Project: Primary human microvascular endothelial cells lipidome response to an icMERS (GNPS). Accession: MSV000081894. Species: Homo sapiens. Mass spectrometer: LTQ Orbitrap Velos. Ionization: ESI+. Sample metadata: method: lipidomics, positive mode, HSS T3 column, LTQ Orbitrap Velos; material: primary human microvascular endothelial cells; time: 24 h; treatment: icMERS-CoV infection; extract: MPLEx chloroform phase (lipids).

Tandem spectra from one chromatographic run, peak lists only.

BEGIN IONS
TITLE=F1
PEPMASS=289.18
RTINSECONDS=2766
272.2317 347
271.3421 999
247.2424 226
233.2535 239
229.2723 357
228.2105 414
219.1449 124
205.2072 248
203.2297 161
191.2441 284
189.1764 252
163.1645 186
149.1514 428
107.0913 112
END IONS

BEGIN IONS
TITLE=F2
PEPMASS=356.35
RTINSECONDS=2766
338.3409 686
328.3206 86
326.3410 999
321.3151 100
310.3106 160
303.3061 134
300.3273 67
296.3295 60
294.3140 283
247.3056 53
234.8791 57
177.1666 49
135.9852 46
100.0751 59
END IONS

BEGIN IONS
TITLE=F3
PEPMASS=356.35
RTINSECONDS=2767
339.3388 999
338.3999 283
END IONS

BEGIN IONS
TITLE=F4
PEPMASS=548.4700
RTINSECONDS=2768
531.4777 451
530.4814 999
513.4738 58
512.4633 86
502.3441 59
493.3260 496
490.4435 115
489.4736 86
488.5014 97
457.5357 71
418.0864 55
265.2279 79
211.1238 95
210.2684 122
END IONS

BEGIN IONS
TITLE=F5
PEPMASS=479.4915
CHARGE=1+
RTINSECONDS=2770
462.3840 462
461.4221 552
443.4863 46
434.3751 171
433.4710 414
423.3186 78
405.4453 134
309.3760 45
140.0980 999
END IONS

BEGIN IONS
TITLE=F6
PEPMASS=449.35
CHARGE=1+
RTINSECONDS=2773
413.4897 61
391.4424 141
309.1995 362
308.2061 290
307.2503 115
291.1420 999
290.2029 929
289.1500 408
149.0168 61
142.1456 708
141.1228 937
123.1036 81
100.1132 132
99.1289 276
END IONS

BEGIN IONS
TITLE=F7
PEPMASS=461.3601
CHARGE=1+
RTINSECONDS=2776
443.4164 483
321.1924 999
307.1556 989
303.1869 339
289.1213 539
208.9810 190
191.0298 196
167.0717 214
155.1150 304
148.9536 153
141.0836 545
121.0356 126
99.0659 361
83.1122 135
END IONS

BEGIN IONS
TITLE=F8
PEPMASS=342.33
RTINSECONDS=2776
314.3039 62
282.3148 999
END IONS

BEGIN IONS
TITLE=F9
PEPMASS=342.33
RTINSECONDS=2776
324.3596 999
314.3128 316
284.9298 32
283.3215 104
END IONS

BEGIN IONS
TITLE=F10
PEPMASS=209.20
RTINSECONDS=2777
191.0734 951
167.0375 500
149.0942 999
END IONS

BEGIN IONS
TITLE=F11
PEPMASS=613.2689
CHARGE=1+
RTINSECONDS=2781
596.1398 999
594.4382 46
339.9802 143
239.1991 330
END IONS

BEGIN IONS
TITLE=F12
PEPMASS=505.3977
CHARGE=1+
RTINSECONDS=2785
488.4135 188
487.5094 999
473.5746 78
470.3764 59
469.6511 87
459.5626 77
449.3914 154
445.4080 74
378.9427 59
365.2584 47
345.1587 67
267.1560 60
265.9625 81
209.2499 48
END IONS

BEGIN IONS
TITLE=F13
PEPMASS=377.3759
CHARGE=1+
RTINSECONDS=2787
377.3795 999
191.1790 224
167.1426 273
151.1478 135
149.1322 231
137.1321 240
125.0956 199
123.1164 480
121.1007 235
111.1164 222
109.1008 441
97.1005 163
97.0643 137
95.0849 203
END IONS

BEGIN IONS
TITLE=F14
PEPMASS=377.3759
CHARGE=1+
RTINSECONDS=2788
359.3558 999
319.3981 110
233.2745 143
205.2415 82
191.1725 362
177.1364 107
167.1470 428
151.1102 90
137.1212 84
125.1593 119
123.1266 171
109.1454 147
97.1198 141
95.0905 102
END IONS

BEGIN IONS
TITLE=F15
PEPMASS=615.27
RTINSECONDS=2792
607.2390 40
598.3027 999
597.6337 325
596.4644 58
341.9799 141
340.9881 68
340.0009 63
241.2980 82
240.2012 100
239.2186 281
END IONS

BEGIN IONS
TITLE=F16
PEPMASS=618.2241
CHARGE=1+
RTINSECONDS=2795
601.4561 423
600.6090 999
599.5836 858
583.4188 122
575.6454 130
574.5405 118
573.3768 164
572.5674 143
562.4830 284
561.5233 125
560.6830 156
559.3760 101
544.1701 140
518.8368 102
END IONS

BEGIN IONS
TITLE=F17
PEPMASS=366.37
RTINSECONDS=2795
366.3728 999
349.3456 225
331.3351 168
198.1845 30
149.1320 40
142.1223 36
135.1166 33
128.1066 33
123.1163 29
114.0908 30
111.1164 40
109.1007 34
97.1006 60
95.0850 32
END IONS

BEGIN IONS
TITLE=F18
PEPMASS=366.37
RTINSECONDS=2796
349.3692 999
331.3629 394
296.3266 56
282.3166 64
268.2823 65
254.2955 62
240.1988 65
226.2058 55
END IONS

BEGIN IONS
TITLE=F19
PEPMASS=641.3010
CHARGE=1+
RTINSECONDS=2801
585.4045 761
529.3423 999
473.2767 134
377.7498 75
349.3466 70
340.0035 136
328.3550 181
325.1348 73
241.8498 69
227.1994 149
165.9968 54
165.9896 56
113.9135 70
99.8761 64
END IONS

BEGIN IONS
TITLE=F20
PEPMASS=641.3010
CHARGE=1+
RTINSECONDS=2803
629.8948 62
624.4904 420
623.4784 249
585.4360 999
583.4841 52
581.6304 47
529.5316 87
517.5123 59
500.5517 39
435.4355 41
341.3232 59
340.0658 61
267.3300 180
227.2285 50
END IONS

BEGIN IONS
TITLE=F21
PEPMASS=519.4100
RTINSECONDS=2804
502.4265 38
501.4786 999
483.3487 53
473.4705 69
463.1934 181
407.4172 30
193.2032 55
179.2234 35
151.0856 58
END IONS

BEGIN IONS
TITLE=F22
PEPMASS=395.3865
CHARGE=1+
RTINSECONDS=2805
377.3768 187
151.1475 251
149.1319 419
137.1320 350
135.1163 187
125.1315 199
125.0955 245
123.1164 634
121.1004 328
111.1163 496
109.1007 999
107.0851 187
97.1007 478
95.0850 592
END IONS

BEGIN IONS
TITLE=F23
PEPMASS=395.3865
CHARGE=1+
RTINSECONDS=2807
377.4002 999
359.3770 305
339.2392 56
337.4194 70
283.2994 39
255.3006 36
191.2115 79
177.2226 38
167.1869 108
143.1368 66
125.0824 53
123.1081 131
97.1337 74
95.1081 39
END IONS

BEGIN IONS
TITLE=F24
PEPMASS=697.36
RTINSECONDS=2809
641.3557 114
638.4497 52
585.2972 115
514.4590 65
384.4190 999
340.0040 83
314.3408 94
195.1378 90
139.0753 53
111.0798 31
95.0850 31
END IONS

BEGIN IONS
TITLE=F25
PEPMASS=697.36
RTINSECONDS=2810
680.5132 267
679.6200 175
678.9705 52
651.6659 46
641.4222 655
639.7492 42
638.6541 168
623.3505 35
599.6611 51
556.4958 47
384.4589 999
340.1869 34
323.3529 193
END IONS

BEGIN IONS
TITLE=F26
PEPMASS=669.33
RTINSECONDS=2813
652.4495 589
651.6843 999
650.7084 181
632.6243 97
623.8583 152
613.4829 196
611.5202 166
582.5856 111
362.3020 343
361.3448 141
339.9555 140
309.1531 547
308.2573 791
295.2768 498
END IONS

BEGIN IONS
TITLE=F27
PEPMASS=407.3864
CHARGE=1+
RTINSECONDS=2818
407.3879 451
165.1634 278
155.1064 446
151.1478 629
137.1322 661
137.0958 347
127.0750 326
123.1165 861
123.0801 347
113.0593 999
111.1165 283
109.1008 778
97.1007 282
95.0851 489
END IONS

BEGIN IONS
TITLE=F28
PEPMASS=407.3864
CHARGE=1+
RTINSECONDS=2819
389.4233 999
351.3863 179
337.3477 164
323.2866 321
309.3292 241
295.2675 259
281.2719 310
267.2646 330
253.2640 222
239.2050 222
225.2116 228
211.1843 167
197.1693 153
151.1713 125
END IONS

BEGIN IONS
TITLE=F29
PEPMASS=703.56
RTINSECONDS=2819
685.6367 127
683.6930 31
186.0491 93
185.0456 258
184.0181 999
END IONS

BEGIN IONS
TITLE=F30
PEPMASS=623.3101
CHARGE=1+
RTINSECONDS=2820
606.1990 999
604.4539 45
567.3098 250
322.0339 254
267.2358 402
END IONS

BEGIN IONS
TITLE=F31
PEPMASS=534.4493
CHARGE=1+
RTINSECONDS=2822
360.3459 879
328.3536 999
307.3087 728
289.9365 839
265.9638 777
197.2007 639
194.9512 896
133.9904 832
120.9711 754
109.1000 992
END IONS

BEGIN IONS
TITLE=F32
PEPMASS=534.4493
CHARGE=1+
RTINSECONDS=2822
517.5517 298
516.5779 999
502.5150 63
498.6084 66
492.5815 68
479.2762 111
475.5782 52
474.5597 69
471.4278 54
460.4211 58
446.7806 78
422.4869 57
363.6635 45
362.4143 48
END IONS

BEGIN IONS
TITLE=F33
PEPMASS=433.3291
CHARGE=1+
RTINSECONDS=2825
416.4212 54
415.4285 315
391.4155 41
375.4199 61
307.2442 259
293.1225 252
289.0711 997
275.0879 999
205.1774 39
149.0283 406
141.1066 751
127.1146 664
123.1355 41
85.1057 444
END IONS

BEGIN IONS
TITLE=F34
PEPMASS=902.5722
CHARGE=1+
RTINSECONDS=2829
255.2311 72
228.2036 220
227.2001 999
199.1685 50
184.0726 67
133.0853 48
END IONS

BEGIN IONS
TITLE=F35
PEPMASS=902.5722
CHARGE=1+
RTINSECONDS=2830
884.8622 255
884.0696 91
872.5765 365
844.6123 97
816.4757 86
815.6279 144
717.8394 348
470.5042 191
469.3979 99
456.4265 117
455.4542 118
283.3003 89
228.1700 237
227.2747 999
END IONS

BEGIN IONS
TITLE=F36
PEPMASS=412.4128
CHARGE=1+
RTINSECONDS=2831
395.3999 521
394.4525 624
382.4592 34
377.3706 999
367.3799 31
366.4018 70
359.3784 99
342.3464 39
301.1279 58
191.1887 33
167.1506 154
123.1069 106
END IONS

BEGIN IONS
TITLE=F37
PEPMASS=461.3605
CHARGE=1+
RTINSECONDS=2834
443.3263 77
321.1559 843
307.1210 788
303.0184 789
289.0450 869
191.0988 32
166.9869 62
155.0729 563
149.0898 95
141.0997 999
99.0710 626
97.1193 43
85.0753 486
83.0819 134
END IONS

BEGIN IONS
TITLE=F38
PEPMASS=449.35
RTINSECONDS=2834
431.4608 428
391.3812 97
309.1786 296
308.2137 250
291.1342 999
290.1680 928
289.1927 441
149.0503 100
143.1105 177
142.1416 738
141.1184 911
100.1044 138
86.1005 143
85.1135 353
END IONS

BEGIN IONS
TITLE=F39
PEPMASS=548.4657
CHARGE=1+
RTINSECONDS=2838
532.6967 65
531.5330 540
530.5131 999
513.4618 55
512.5439 122
495.2546 53
493.3817 396
473.5130 47
457.4861 214
287.0179 45
225.2864 69
211.1918 49
210.2411 133
205.2219 68
END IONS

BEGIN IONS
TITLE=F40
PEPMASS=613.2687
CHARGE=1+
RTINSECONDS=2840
596.1145 999
339.9553 160
239.2508 325
END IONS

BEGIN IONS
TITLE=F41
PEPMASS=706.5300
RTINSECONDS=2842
186.0772 108
185.0765 246
184.0730 999
END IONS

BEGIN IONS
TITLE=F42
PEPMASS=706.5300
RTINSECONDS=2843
186.0569 111
185.0363 291
184.0555 999
END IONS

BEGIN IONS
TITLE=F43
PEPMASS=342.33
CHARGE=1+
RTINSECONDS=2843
282.3147 999
103.0939 44
102.0908 139
END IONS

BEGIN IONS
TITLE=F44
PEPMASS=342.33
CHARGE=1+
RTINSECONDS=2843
282.9839 31
282.3138 999
END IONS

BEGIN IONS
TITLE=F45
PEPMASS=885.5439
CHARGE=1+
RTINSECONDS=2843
655.9594 87
631.5347 70
625.5171 999
603.5285 213
569.4836 99
512.8027 69
343.2618 124
339.2885 212
287.2344 116
283.0182 929
269.2252 122
253.1080 67
184.0732 232
137.8644 72
END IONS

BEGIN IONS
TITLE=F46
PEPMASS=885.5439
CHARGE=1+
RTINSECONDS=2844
867.8333 56
625.5869 999
343.2864 37
339.3431 32
283.0214 35
269.2687 30
END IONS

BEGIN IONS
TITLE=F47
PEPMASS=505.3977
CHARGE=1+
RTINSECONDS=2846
488.4622 223
487.5245 999
449.7768 37
448.5011 42
447.3845 92
431.2705 39
387.2876 47
337.2415 49
319.2307 38
260.2186 33
181.1122 48
135.1448 68
123.1547 85
120.9957 32
END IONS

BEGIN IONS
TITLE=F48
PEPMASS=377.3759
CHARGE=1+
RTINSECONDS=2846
377.3787 999
359.3668 79
191.1789 157
177.1635 79
167.1425 225
149.1320 156
137.1320 131
125.0956 102
123.1164 270
121.1006 135
111.1163 130
109.1008 252
97.1006 129
95.0850 107
END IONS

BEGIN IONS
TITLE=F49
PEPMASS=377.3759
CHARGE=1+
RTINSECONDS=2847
359.3977 999
319.2885 79
233.2296 80
205.2159 69
177.1829 105
167.1878 372
149.1940 124
137.1568 94
125.0876 90
123.1125 169
111.1167 98
109.1364 114
97.1183 116
95.1194 67
END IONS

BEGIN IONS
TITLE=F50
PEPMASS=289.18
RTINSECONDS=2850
273.0631 149
272.1398 447
271.1965 999
247.2737 233
201.1622 132
193.1713 106
191.1889 148
189.1417 157
177.2105 273
165.1303 97
163.1521 101
107.1181 342
106.0793 701
89.0940 99
END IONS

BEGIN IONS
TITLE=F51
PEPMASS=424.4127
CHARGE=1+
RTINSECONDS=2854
407.3710 999
406.3808 947
394.4074 44
388.4386 69
378.3617 71
369.1252 509
368.4187 194
366.4007 156
365.3084 152
354.2837 45
338.3411 77
312.3719 54
268.3317 49
125.1500 84
END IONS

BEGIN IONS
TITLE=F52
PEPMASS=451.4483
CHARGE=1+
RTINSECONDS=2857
434.4522 88
433.4613 999
415.4899 152
391.4063 50
309.2867 62
193.1518 105
179.1976 53
165.1640 78
151.1331 169
137.1411 86
125.1306 112
123.1054 129
111.1068 68
109.1461 103
END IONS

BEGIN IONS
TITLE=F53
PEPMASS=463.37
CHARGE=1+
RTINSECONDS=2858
445.5236 999
351.2550 482
323.2355 199
309.2432 242
308.2444 213
305.1879 359
304.2092 234
291.1867 376
290.2459 337
156.1678 216
155.1031 222
142.1320 273
141.1600 351
99.0929 258
END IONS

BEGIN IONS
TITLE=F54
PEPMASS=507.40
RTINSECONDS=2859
490.4706 43
489.5247 722
488.5841 30
474.6790 34
462.3915 999
461.4683 226
451.3390 112
END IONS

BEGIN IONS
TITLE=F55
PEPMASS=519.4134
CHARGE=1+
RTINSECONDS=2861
501.5503 999
483.5865 63
474.5535 49
473.6604 36
463.3508 301
461.5309 72
459.5019 38
445.4716 31
443.4746 31
405.4590 31
END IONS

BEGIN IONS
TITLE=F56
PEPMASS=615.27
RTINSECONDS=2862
607.1064 90
598.1271 999
596.6898 65
557.3492 39
342.0784 108
240.2430 72
239.2495 191
END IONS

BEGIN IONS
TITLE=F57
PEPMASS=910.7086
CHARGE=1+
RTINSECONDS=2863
650.5173 125
628.5368 100
341.3027 57
311.2931 244
284.0216 191
283.2621 414
283.0181 999
265.0083 39
255.2313 247
227.1996 60
203.0519 34
184.0728 77
133.0858 75
95.0851 34
END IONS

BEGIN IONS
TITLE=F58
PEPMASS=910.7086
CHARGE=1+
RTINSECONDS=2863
893.7031 150
892.8040 101
880.4546 123
875.6279 52
651.5880 745
650.5942 999
649.5471 186
648.5605 57
629.6687 113
628.7207 87
311.3255 190
284.0181 114
283.0784 507
255.1500 151
END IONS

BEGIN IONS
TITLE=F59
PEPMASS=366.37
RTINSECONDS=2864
366.3739 999
349.3456 287
331.3350 402
163.1476 146
149.1320 245
135.1165 266
128.1066 196
121.1007 193
114.0908 235
111.1164 255
109.1007 248
100.0752 155
97.1006 404
95.0849 249
END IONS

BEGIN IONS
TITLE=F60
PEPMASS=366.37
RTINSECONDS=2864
349.9907 36
349.3726 999
331.3841 486
282.3071 60
268.2873 64
254.2797 73
240.2592 62
226.2372 54
212.2313 45
198.2297 45
END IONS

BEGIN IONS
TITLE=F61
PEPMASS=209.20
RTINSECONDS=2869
191.0756 999
167.0391 470
149.0433 891
END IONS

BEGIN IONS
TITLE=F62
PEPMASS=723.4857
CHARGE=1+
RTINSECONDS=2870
664.4650 384
540.4727 999
309.2777 39
186.0766 54
185.0759 87
184.0728 431
146.9814 105
END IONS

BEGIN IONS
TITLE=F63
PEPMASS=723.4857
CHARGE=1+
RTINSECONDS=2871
706.6460 104
705.6648 108
664.5694 999
540.5710 36
538.6223 38
363.3669 33
362.3575 32
184.0786 44
END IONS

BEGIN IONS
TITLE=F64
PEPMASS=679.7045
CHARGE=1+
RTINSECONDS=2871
567.3207 45
511.2588 222
495.2629 57
493.2489 66
455.1969 44
439.2013 118
423.3200 45
383.1385 36
340.3202 218
186.0769 58
185.0762 208
184.0727 999
140.1430 47
124.9993 55
END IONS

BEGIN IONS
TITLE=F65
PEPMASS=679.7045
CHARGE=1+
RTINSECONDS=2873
662.4555 44
661.5037 46
624.4149 47
623.3696 757
567.2693 102
424.3141 42
423.3106 197
340.3499 999
185.0431 41
184.0188 161
END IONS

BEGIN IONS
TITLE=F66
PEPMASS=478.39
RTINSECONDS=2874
461.4098 999
460.4956 507
446.5263 34
442.5220 40
433.2793 690
423.2578 238
421.4775 43
418.4887 31
380.4508 33
154.0952 39
151.1965 33
140.1299 43
END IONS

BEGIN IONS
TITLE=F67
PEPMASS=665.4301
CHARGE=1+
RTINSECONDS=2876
665.4298 92
647.4204 999
609.3647 109
591.3561 884
553.3019 290
535.2950 563
497.2393 383
496.2682 89
495.2657 143
479.2325 241
439.2026 111
419.3969 99
184.0724 178
149.0592 112
END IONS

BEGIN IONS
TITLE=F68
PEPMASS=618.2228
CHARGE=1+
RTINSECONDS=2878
601.3861 192
600.5221 999
599.4993 763
582.8367 133
573.5475 175
571.6779 88
562.3654 115
560.5273 136
559.5954 156
558.5858 91
555.1921 92
505.8858 78
419.3628 90
341.3447 91
END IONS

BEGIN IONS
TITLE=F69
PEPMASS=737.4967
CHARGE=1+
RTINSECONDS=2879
284.2651 42
283.2624 65
256.2344 526
255.2311 913
228.2033 458
227.1998 999
199.1684 69
185.0762 68
184.0728 397
END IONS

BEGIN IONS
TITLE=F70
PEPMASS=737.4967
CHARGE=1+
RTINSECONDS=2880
720.5881 61
719.5842 137
661.4338 32
639.6263 33
596.4473 98
552.5721 140
475.3109 39
283.2527 76
256.2500 277
255.2560 999
228.2502 184
227.2225 871
199.1207 39
184.1420 87
END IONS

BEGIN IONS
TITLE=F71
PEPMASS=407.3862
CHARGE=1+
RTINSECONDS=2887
407.3849 457
165.1634 296
155.1063 455
151.1477 634
141.0906 306
137.1322 747
137.0958 415
127.0750 311
123.1165 829
123.0801 339
113.0593 999
109.1008 859
97.1006 303
95.0850 492
END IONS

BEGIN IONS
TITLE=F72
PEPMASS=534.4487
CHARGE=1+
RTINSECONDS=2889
525.9659 99
517.4884 416
516.5345 999
498.5080 83
489.3619 63
479.3194 646
478.4638 74
476.4283 127
475.5407 64
447.4590 72
422.9973 93
364.6877 68
309.2392 64
308.3606 71
END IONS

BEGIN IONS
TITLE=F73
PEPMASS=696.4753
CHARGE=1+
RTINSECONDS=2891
679.4485 999
648.4407 285
640.4272 146
END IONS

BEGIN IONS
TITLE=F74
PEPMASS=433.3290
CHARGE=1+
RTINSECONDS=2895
416.3086 85
415.4281 377
377.3991 63
375.4208 71
321.2234 39
307.1409 321
293.1416 332
289.1353 872
275.0977 999
149.0205 231
141.1057 776
127.1221 760
99.0776 190
85.1097 396
END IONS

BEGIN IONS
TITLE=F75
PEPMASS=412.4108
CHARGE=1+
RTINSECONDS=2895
394.4027 999
393.4255 121
356.3871 41
352.3908 51
338.3759 176
326.3416 50
310.3079 56
301.1398 356
189.0154 76
123.1163 45
109.1004 49
97.1007 44
95.0851 44
90.0541 56
END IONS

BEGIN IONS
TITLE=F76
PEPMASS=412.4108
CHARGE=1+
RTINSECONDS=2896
395.3685 581
394.4063 999
377.3986 653
366.4400 47
359.3887 86
342.2654 30
338.4063 122
301.2086 50
191.1612 33
167.1547 83
123.1370 69
END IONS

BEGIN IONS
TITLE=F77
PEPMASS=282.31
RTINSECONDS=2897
266.1699 57
265.2390 999
264.2733 148
247.2979 525
236.2600 74
226.2629 49
208.1695 81
206.0620 79
184.0070 59
177.1796 42
170.2017 55
163.1105 41
156.1407 53
135.1154 86
END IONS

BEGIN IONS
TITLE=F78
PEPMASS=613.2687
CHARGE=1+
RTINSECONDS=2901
596.2374 999
595.4459 152
340.0166 148
239.1976 338
END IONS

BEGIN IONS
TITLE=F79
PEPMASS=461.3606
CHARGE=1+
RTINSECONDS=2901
321.2804 242
307.1452 305
303.1217 794
289.1407 999
288.2390 91
155.1335 624
149.0599 85
141.1135 783
99.1085 405
85.1202 320
83.0718 76
END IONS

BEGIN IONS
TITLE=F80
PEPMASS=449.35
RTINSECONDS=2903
431.4716 529
391.4429 167
309.2276 283
308.2635 204
307.2311 73
291.1713 999
290.1998 824
289.1749 427
150.1215 78
149.0499 94
143.1496 181
142.1227 630
141.1105 843
99.1070 237
END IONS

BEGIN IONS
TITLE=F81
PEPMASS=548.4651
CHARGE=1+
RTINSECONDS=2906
531.5683 379
530.5447 999
516.4621 44
512.6129 99
493.3212 379
492.3782 54
490.4512 60
489.4392 44
488.3921 52
476.6872 39
473.3786 45
457.3840 90
377.2751 62
227.2653 71
END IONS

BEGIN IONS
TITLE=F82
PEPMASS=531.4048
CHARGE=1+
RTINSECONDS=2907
513.4252 590
512.7935 58
475.2987 36
345.2349 999
291.1953 319
273.1897 456
111.0976 89
END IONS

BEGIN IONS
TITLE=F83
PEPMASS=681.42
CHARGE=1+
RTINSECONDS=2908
647.4202 178
625.3616 218
593.3369 189
591.3572 251
569.2982 773
568.3242 74
537.2745 326
535.2957 226
513.2361 999
512.2618 118
495.2660 118
481.2120 134
457.1754 104
439.2025 58
END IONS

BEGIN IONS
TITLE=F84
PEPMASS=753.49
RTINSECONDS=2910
570.4569 301
569.4528 195
548.4756 203
547.4738 104
472.2717 33
388.3523 38
309.2797 41
300.9665 37
300.1182 32
204.0084 33
185.0766 70
184.0729 999
146.9815 800
124.9990 46
END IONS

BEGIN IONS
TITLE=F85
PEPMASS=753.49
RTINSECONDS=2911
736.4172 88
735.7071 76
734.9346 33
706.5775 39
697.4883 32
694.5070 999
693.5900 209
612.6288 49
570.6078 158
569.5618 40
393.3531 44
392.3341 54
379.3933 37
184.0440 57
END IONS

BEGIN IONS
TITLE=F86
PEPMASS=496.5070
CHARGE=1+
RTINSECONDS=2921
479.4337 999
478.4635 297
461.4553 46
451.4665 56
440.2459 118
END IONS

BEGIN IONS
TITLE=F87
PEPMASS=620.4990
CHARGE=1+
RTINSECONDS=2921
620.4993 641
184.0728 214
124.9993 38
104.1064 999
END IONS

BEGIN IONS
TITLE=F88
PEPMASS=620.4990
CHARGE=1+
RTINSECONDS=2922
603.5224 397
602.5865 999
601.6733 141
592.6038 82
584.6641 108
575.6207 233
565.4578 217
564.3378 615
563.4096 138
562.5353 123
561.5669 171
560.6215 112
543.4572 78
522.2156 82
END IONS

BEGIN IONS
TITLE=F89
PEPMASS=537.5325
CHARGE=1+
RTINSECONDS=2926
537.5350 999
528.4239 20
521.1827 67
520.3506 257
519.5085 647
505.1536 33
504.1263 42
501.5290 29
492.5390 21
490.5382 202
482.1807 70
481.2087 390
479.5353 30
425.1579 41
END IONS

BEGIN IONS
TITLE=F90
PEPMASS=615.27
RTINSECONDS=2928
607.1806 62
598.3004 999
597.6333 253
596.4332 62
342.0858 105
341.1620 44
339.9513 41
241.2890 56
240.2278 101
239.1689 182
END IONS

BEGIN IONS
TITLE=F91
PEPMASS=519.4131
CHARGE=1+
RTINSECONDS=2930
502.5179 94
501.4345 999
483.4968 32
473.5355 31
463.3777 90
462.7270 45
461.4889 79
393.4654 42
233.2203 30
191.1635 46
165.1504 33
163.0734 33
151.1038 50
END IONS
